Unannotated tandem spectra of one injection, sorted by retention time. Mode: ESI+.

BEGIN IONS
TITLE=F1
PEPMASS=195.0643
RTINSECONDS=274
138.0356 100
195.0639 26
110.0363 24
123.0096 15
83.0206 8
139.0377 4
109.0046 4
END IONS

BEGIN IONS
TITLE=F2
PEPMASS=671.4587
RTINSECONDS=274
131.0385 100
117.0576 27
103.0396 15
175.1070 14
132.0425 9
669.3586 7
668.3923 6
233.1548 6
133.0539 5
669.8495 5
189.0874 5
668.0623 4
END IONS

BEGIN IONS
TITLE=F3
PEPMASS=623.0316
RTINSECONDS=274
540.0036 100
623.0312 82
477.9843 39
558.0147 34
475.9894 24
393.9626 21
455.9812 21
621.3837 20
413.9696 17
415.9648 13
331.9420 12
620.4075 12
541.0063 9
351.9498 9
END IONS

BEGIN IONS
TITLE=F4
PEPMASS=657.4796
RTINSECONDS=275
117.0571 100
175.1065 62
233.1543 17
655.3669 14
99.0441 13
115.0416 11
118.0615 10
133.0546 9
254.1956 8
89.0213 7
176.1102 7
157.0960 5
177.0865 4
END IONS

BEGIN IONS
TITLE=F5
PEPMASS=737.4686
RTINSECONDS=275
737.4684 100
679.4622 5
680.4677 1
END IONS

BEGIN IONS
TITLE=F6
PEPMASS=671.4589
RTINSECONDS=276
131.0387 100
117.0574 60
175.1067 38
103.0392 23
233.1550 15
668.3989 14
668.0629 10
133.0545 10
132.0424 8
668.7273 8
115.0417 7
669.3552 7
189.0882 6
89.0211 5
END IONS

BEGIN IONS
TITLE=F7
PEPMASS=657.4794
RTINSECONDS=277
117.0575 100
175.1064 43
655.3678 37
115.0414 17
233.1544 14
133.0543 11
99.0434 10
654.3420 9
654.8386 8
118.0610 8
176.1111 8
157.0943 7
655.8775 6
59.0053 5
END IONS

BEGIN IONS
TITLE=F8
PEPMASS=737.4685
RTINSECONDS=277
737.4683 100
679.4628 4
680.4659 2
735.4534 1
735.3981 1
END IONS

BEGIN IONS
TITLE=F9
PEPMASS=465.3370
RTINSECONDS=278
157.0943 100
115.0410 81
99.0431 46
158.0966 27
81.0315 18
97.0298 17
129.0709 13
120.0480 12
117.0580 11
171.0499 9
89.0206 8
110.0359 8
101.0580 8
192.0803 7
END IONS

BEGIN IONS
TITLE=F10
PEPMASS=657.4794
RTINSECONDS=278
655.3640 100
117.0571 80
175.1067 36
654.3430 31
654.8453 19
115.0411 19
157.0932 15
133.0546 13
118.0603 13
233.1550 12
99.0428 10
295.0929 8
655.8653 7
89.0208 6
END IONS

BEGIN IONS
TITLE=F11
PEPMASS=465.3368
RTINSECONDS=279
157.0938 100
115.0411 68
99.0431 54
97.0280 16
117.0561 16
81.0304 14
211.1201 14
129.0693 14
110.0339 13
100.0439 9
301.1547 9
437.1867 9
195.0621 9
226.1937 9
END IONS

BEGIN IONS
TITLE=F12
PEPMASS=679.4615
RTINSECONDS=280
679.4611 100
677.4385 17
676.3568 3
676.8596 3
END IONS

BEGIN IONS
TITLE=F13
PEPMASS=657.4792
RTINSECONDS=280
654.3480 100
654.8478 87
655.3544 68
117.0582 22
115.0414 19
655.8507 16
577.3910 16
175.1069 14
133.0551 9
371.1089 9
632.3292 9
157.0940 8
177.0851 8
99.0441 8
END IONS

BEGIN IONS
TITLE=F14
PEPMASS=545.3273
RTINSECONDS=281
545.3270 100
487.3200 23
488.3235 7
331.1611 4
389.2075 3
503.2790 3
542.3240 2
445.2707 1
542.8358 1
489.3275 1
429.2741 1
END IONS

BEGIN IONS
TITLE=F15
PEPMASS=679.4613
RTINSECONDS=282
677.4457 100
679.4600 70
676.3600 4
END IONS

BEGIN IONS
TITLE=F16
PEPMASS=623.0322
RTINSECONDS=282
540.0027 100
623.0311 76
621.4182 55
477.9840 41
558.0136 36
393.9626 23
455.9811 22
475.9883 21
413.9684 16
415.9653 15
331.9412 13
351.9490 10
541.0065 9
289.9285 6
END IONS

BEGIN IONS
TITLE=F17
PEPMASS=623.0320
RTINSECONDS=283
540.0035 100
623.0309 79
621.4180 73
477.9838 41
558.0138 31
393.9625 24
475.9890 22
455.9815 21
413.9696 16
415.9643 15
331.9420 14
351.9494 11
541.0064 9
289.9288 8
END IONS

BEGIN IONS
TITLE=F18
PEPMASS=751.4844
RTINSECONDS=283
751.4845 100
679.4619 12
680.4648 4
681.4695 1
749.9001 1
749.3989 1
END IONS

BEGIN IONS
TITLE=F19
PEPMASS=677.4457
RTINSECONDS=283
677.4454 100
673.9045 2
644.3886 2
674.4113 1
675.4263 1
89.0211 1
644.9016 1
131.0393 1
133.0544 1
645.3961 1
621.4258 1
675.3521 1
637.3936 1
675.8508 1
END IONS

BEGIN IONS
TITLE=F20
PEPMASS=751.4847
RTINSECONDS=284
751.4836 100
679.4624 13
680.4658 5
681.4702 1
749.3975 1
END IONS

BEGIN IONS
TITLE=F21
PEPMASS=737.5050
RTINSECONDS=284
737.5053 100
735.4420 2
735.9173 1
END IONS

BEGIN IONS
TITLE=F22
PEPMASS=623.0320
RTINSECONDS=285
540.0035 100
623.0318 71
621.4194 62
477.9847 36
558.0153 31
475.9888 25
393.9626 23
455.9821 19
415.9658 14
413.9706 13
331.9420 11
541.0076 10
289.9299 9
351.9499 9
END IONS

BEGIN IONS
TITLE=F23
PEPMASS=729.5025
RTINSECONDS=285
131.0386 100
117.0572 22
103.0394 17
175.1065 14
727.3906 10
132.0426 10
233.1546 8
189.0868 6
727.8900 6
END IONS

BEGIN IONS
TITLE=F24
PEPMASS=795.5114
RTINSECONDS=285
795.5112 100
737.5056 3
793.4313 1
738.5082 1
793.9313 1
723.4894 1
END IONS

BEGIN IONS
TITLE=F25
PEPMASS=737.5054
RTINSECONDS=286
737.5054 100
END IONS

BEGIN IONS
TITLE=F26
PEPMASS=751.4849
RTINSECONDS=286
751.4846 100
679.4626 12
680.4668 5
749.4052 1
681.4675 1
749.9053 1
749.4648 1
END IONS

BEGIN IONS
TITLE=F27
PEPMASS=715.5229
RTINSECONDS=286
117.0571 100
175.1070 46
713.3992 22
713.8990 15
233.1554 14
115.0412 12
118.0610 9
99.0441 9
157.0942 8
176.1106 7
712.3810 5
59.0063 5
133.0548 5
END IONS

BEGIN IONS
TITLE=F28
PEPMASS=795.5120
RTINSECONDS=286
795.5117 100
737.5059 4
793.4340 1
738.5093 1
793.9325 1
END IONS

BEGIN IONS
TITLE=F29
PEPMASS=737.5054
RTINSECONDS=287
737.5054 100
735.4536 1
END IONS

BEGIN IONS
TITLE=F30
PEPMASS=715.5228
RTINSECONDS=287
117.0572 100
175.1069 54
713.4055 19
233.1551 16
115.0417 15
118.0606 8
99.0435 8
712.3738 7
176.1109 7
713.8939 6
157.0942 5
END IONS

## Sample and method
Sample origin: Paenibacillus
Mass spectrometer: impact HD
Medium: Nutrient Broth
Time: 96 h
Treatment: no additive
Material: bacterial culture extract
Dataset: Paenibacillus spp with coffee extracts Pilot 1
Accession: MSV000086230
